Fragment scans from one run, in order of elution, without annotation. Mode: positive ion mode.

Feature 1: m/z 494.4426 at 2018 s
  101.0716 <11.0>
  103.0739 <9.9>
  111.1087 <10.5>
  133.0806 <9.6>
  266.1909 <18.5>
  284.2251 <11.2>
  285.2747 <47.8>
  343.1018 <9.6>
  343.3228 <29.6>
  365.3201 <9.7>
  371.3618 <10.7>
  438.4042 <10.3>
  478.4234 <12.7>
  492.4580 <100.0>

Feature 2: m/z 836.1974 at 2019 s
  283.3004 <74.5>
  298.2448 <54.6>
  327.2644 <57.8>
  341.3399 <100.0>
  342.3467 <42.8>
  357.0571 <50.9>
  371.0970 <60.3>
  373.0983 <72.1>
  385.8060 <50.9>
  445.1000 <53.4>
  446.1130 <45.3>
  448.1176 <79.5>
  457.4243 <55.9>
  795.5308 <49.1>

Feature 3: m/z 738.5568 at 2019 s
  270.7192 <71.3>
  288.2776 <58.8>
  309.2736 <93.1>
  313.2053 <53.1>
  313.7477 <100.0>
  344.7537 <57.5>
  345.2293 <43.8>
  357.3253 <41.9>
  471.1136 <86.9>
  515.4543 <44.4>
  520.3478 <46.9>
  723.4301 <50.6>
  735.5478 <86.9>
  736.5173 <82.5>

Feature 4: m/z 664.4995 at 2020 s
  115.1032 <25.8>
  117.0890 <42.0>
  283.2579 <85.2>
  290.7323 <37.8>
  311.2935 <100.0>
  331.1938 <25.4>
  389.2631 <25.8>
  407.2802 <25.8>
  429.2857 <31.4>
  447.3041 <41.3>
  465.3347 <31.4>
  527.3448 <27.2>
  563.3948 <31.4>
  662.5692 <72.5>

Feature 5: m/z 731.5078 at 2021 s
  371.2509 <29.3>
  372.2480 <8.4>
  385.2652 <48.4>
  386.2672 <17.0>
  387.2788 <6.8>
  558.3768 <11.8>
  701.4573 <66.8>
  702.4605 <39.3>
  703.4604 <9.1>
  716.4798 <7.1>
  717.4745 <5.1>
  728.5951 <10.1>
  729.5824 <14.1>
  731.5062 <100.0>

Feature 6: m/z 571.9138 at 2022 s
  144.0777 <18.8>
  301.1317 <21.7>
  330.1488 <22.1>
  358.3505 <22.8>
  371.2284 <100.0>
  396.2552 <21.0>
  469.3198 <33.1>
  470.3213 <21.3>
  479.0414 <21.3>
  525.3405 <51.5>
  543.3159 <26.8>
  553.4432 <34.9>
  569.4573 <32.0>
  569.5821 <33.1>

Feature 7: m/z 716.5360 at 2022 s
  115.0766 <45.0>
  117.0841 <58.9>
  283.2977 <100.0>
  291.2322 <46.7>
  292.2247 <48.3>
  317.2120 <47.8>
  329.3040 <47.2>
  341.3440 <72.2>
  369.2333 <52.8>
  407.2954 <47.2>
  424.3291 <57.2>
  465.3572 <46.1>
  482.3723 <56.7>
  714.5714 <76.7>

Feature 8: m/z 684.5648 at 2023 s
  285.2741 <23.0>
  287.1892 <21.5>
  301.2722 <86.4>
  302.2811 <20.6>
  329.3047 <43.8>
  330.3097 <22.3>
  331.2346 <26.3>
  353.2373 <19.9>
  359.3088 <30.6>
  417.3502 <17.0>
  438.2961 <24.4>
  667.5301 <100.0>
  668.5475 <56.0>
  682.5432 <45.7>

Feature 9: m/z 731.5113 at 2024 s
  371.2465 <16.5>
  372.2507 <6.5>
  385.2631 <32.1>
  386.2652 <8.5>
  387.2810 <6.1>
  558.3871 <9.3>
  559.3891 <5.3>
  701.4576 <57.6>
  702.4594 <30.3>
  703.4573 <8.5>
  716.4764 <5.2>
  728.5875 <5.9>
  729.5757 <6.4>
  731.5034 <100.0>

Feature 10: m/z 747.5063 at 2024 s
  283.2952 <13.2>
  305.1685 <15.6>
  361.2251 <46.9>
  387.2761 <31.8>
  388.2763 <12.2>
  401.2544 <18.0>
  699.4398 <18.1>
  716.4541 <14.0>
  717.4571 <25.9>
  718.4436 <19.0>
  732.4598 <15.0>
  744.5880 <19.6>
  745.5731 <31.8>
  747.5064 <100.0>

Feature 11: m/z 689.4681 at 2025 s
  328.2010 <17.5>
  330.2053 <35.3>
  343.2038 <22.0>
  345.2309 <46.5>
  347.2512 <18.0>
  385.2592 <23.9>
  387.2911 <27.2>
  487.2977 <20.4>
  647.4786 <18.9>
  659.4157 <100.0>
  660.4117 <38.6>
  661.4169 <22.3>
  675.4526 <19.9>
  687.4855 <74.6>

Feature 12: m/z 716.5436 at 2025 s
  117.0918 <57.6>
  280.2155 <19.7>
  283.2964 <37.9>
  291.2193 <51.6>
  294.2031 <27.3>
  309.2365 <22.5>
  317.1938 <23.4>
  341.3378 <61.8>
  349.2497 <32.5>
  407.2914 <26.5>
  470.3335 <21.7>
  699.5206 <27.1>
  714.4451 <24.5>
  716.5436 <100.0>

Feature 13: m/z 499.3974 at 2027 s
  240.0902 <1.2>
  261.2084 <1.2>
  272.0665 <1.2>
  298.2605 <1.1>
  324.1786 <1.4>
  327.7317 <1.6>
  332.2075 <1.5>
  343.4048 <1.2>
  457.1330 <1.7>
  469.0259 <1.2>
  496.4886 <8.8>
  497.3887 <4.1>
  497.4897 <4.5>
  499.3994 <100.0>

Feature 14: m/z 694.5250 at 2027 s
  117.0899 <43.9>
  291.2091 <31.8>
  292.2173 <38.2>
  298.2483 <45.0>
  311.2898 <57.1>
  348.2534 <32.9>
  349.2404 <37.1>
  369.3759 <34.3>
  388.2469 <35.7>
  389.2702 <30.0>
  407.2996 <100.0>
  621.4193 <30.7>
  691.4861 <39.6>
  692.4400 <43.6>

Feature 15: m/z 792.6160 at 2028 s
  97.0578 <25.5>
  115.0695 <24.1>
  130.1693 <100.0>
  288.0000 <23.6>
  314.1658 <25.9>
  341.3534 <42.1>
  369.3729 <42.6>
  399.3830 <59.3>
  407.2257 <25.5>
  431.2474 <26.9>
  480.7642 <24.5>
  518.8597 <23.1>
  596.4135 <26.9>
  758.5850 <23.6>

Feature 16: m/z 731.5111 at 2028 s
  174.1270 <6.3>
  371.2494 <10.1>
  385.2654 <13.4>
  558.3857 <18.0>
  559.3879 <5.7>
  608.3985 <7.2>
  701.4566 <66.7>
  702.4607 <31.3>
  703.4667 <10.3>
  711.5573 <4.8>
  716.4730 <8.0>
  728.5866 <10.4>
  729.5773 <16.0>
  731.5050 <100.0>

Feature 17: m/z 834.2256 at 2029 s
  283.2982 <14.5>
  285.0117 <30.7>
  299.0623 <29.2>
  341.3421 <48.3>
  355.0708 <18.5>
  371.1055 <100.0>
  372.1046 <78.4>
  373.0992 <24.3>
  374.0987 <19.8>
  430.0907 <23.4>
  445.1319 <20.9>
  446.1280 <21.0>
  447.1147 <27.1>
  448.1091 <15.1>

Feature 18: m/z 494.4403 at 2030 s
  133.0845 <4.9>
  285.2776 <16.4>
  286.2805 <11.5>
  299.3001 <5.6>
  309.2381 <4.6>
  313.1927 <6.5>
  343.3281 <23.0>
  344.3177 <7.6>
  352.3107 <8.2>
  370.2365 <5.8>
  434.3698 <5.9>
  477.4083 <12.1>
  478.4274 <7.5>
  492.4489 <100.0>

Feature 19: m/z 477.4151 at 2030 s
  96.0404 <41.6>
  283.2653 <100.0>
  285.2412 <36.0>
  289.2101 <34.4>
  308.2821 <35.2>
  315.1837 <39.2>
  321.2384 <37.6>
  338.2835 <34.4>
  368.3298 <34.4>
  379.4193 <36.0>
  381.1921 <34.4>
  405.3041 <54.4>
  439.1416 <62.4>
  475.3909 <52.8>

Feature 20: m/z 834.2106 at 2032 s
  299.0636 <64.4>
  300.0632 <26.8>
  341.3439 <41.8>
  355.0777 <32.0>
  356.0692 <28.8>
  357.0639 <27.6>
  359.0240 <36.7>
  371.0936 <100.0>
  372.0954 <46.2>
  373.1043 <37.5>
  429.0894 <26.8>
  445.1150 <47.2>
  446.1188 <42.2>
  447.0993 <36.1>

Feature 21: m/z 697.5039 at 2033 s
  118.0924 <21.0>
  130.1569 <20.5>
  273.1823 <37.5>
  291.2221 <29.1>
  309.2751 <53.1>
  311.2874 <100.0>
  312.3084 <58.0>
  370.3545 <18.7>
  387.2315 <19.4>
  389.2615 <19.2>
  523.3698 <19.2>
  525.3865 <23.3>
  683.5370 <38.1>
  684.5297 <25.7>

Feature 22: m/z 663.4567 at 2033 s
  276.1578 <23.4>
  284.2646 <24.1>
  311.2948 <100.0>
  327.0703 <14.7>
  349.2479 <18.1>
  353.7440 <15.0>
  383.1555 <15.0>
  439.2139 <21.4>
  551.3266 <13.8>
  563.4043 <13.2>
  607.3925 <32.2>
  608.3875 <18.5>
  661.4838 <79.2>
  663.4659 <72.8>

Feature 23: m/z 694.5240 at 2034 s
  117.0861 <75.6>
  118.0908 <34.6>
  291.2131 <100.0>
  299.7394 <27.2>
  309.2747 <40.8>
  311.2987 <51.3>
  349.2596 <70.8>
  407.2997 <68.2>
  429.2710 <24.6>
  465.3423 <43.8>
  487.3189 <37.7>
  522.2955 <25.9>
  540.4139 <35.1>
  692.5203 <38.7>

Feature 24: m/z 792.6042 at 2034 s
  130.1578 <100.0>
  131.1604 <16.4>
  281.2079 <8.5>
  291.2096 <6.7>
  311.3289 <15.1>
  341.3372 <13.4>
  369.3730 <15.8>
  370.3777 <10.2>
  485.4446 <8.0>
  515.4664 <6.4>
  605.5555 <6.4>
  664.4489 <6.7>
  665.4570 <6.9>
  760.4662 <8.5>

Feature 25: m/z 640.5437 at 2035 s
  117.0941 <38.9>
  130.1509 <28.9>
  257.2452 <46.8>
  285.2765 <38.2>
  311.3060 <28.9>
  315.2892 <100.0>
  316.2183 <31.1>
  371.2344 <31.8>
  373.3243 <52.9>
  385.3639 <35.0>
  490.4156 <35.0>
  623.5059 <93.2>
  624.5050 <82.5>
  638.5983 <51.4>

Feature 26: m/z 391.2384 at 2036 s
  262.0749 <5.3>
  264.0941 <3.7>
  274.0705 <3.5>
  277.1024 <4.8>
  279.1090 <17.6>
  280.1154 <6.1>
  291.0811 <3.2>
  335.1758 <21.1>
  336.1748 <2.9>
  346.2062 <4.1>
  374.1405 <2.8>
  389.1732 <7.2>
  389.2850 <4.6>
  391.2379 <100.0>

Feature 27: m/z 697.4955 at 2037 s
  117.0913 <39.1>
  273.1781 <34.0>
  291.2243 <20.0>
  309.2591 <32.8>
  310.2795 <25.2>
  311.2943 <100.0>
  312.3025 <40.8>
  349.2563 <22.1>
  389.2505 <27.6>
  445.2905 <15.8>
  679.4511 <20.8>
  683.5423 <41.3>
  684.5117 <15.4>
  695.5769 <22.4>

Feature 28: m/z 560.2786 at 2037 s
  365.2097 <6.6>
  380.2169 <15.4>
  385.2587 <13.5>
  397.1975 <11.0>
  398.1687 <10.8>
  528.2296 <6.6>
  542.2798 <11.5>
  543.2627 <6.8>
  544.2380 <17.7>
  545.2488 <8.0>
  557.4700 <8.5>
  558.2535 <13.8>
  558.3928 <23.2>
  560.2758 <100.0>

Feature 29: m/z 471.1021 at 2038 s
  109.0948 <9.2>
  145.0860 <8.0>
  261.2330 <9.2>
  272.2404 <11.0>
  298.2590 <14.4>
  314.1020 <8.0>
  324.6582 <8.0>
  327.1808 <8.2>
  373.0567 <9.1>
  398.4430 <9.1>
  412.4225 <8.7>
  468.4521 <100.0>
  469.4615 <50.0>
  471.1037 <77.0>

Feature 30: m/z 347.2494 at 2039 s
  110.0586 <71.7>
  131.0712 <9.6>
  132.0830 <18.0>
  144.1405 <14.2>
  262.1489 <9.2>
  270.1167 <10.7>
  274.1353 <14.9>
  306.2131 <14.2>
  316.2126 <8.0>
  330.2105 <18.4>
  331.1869 <16.5>
  345.1187 <14.6>
  345.2805 <12.6>
  347.2537 <100.0>

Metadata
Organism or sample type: Bacteria (unidentified marine isolate)
MS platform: micrOTOF-Q II
This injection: setting: cnidarian-associated; extract: ethyl acetate; medium: A1 liquid medium; material: bacterial culture extract; method: C18 reverse phase, ESI positive, micrOTOF-Q II; insecticidal activity class: C
Dataset: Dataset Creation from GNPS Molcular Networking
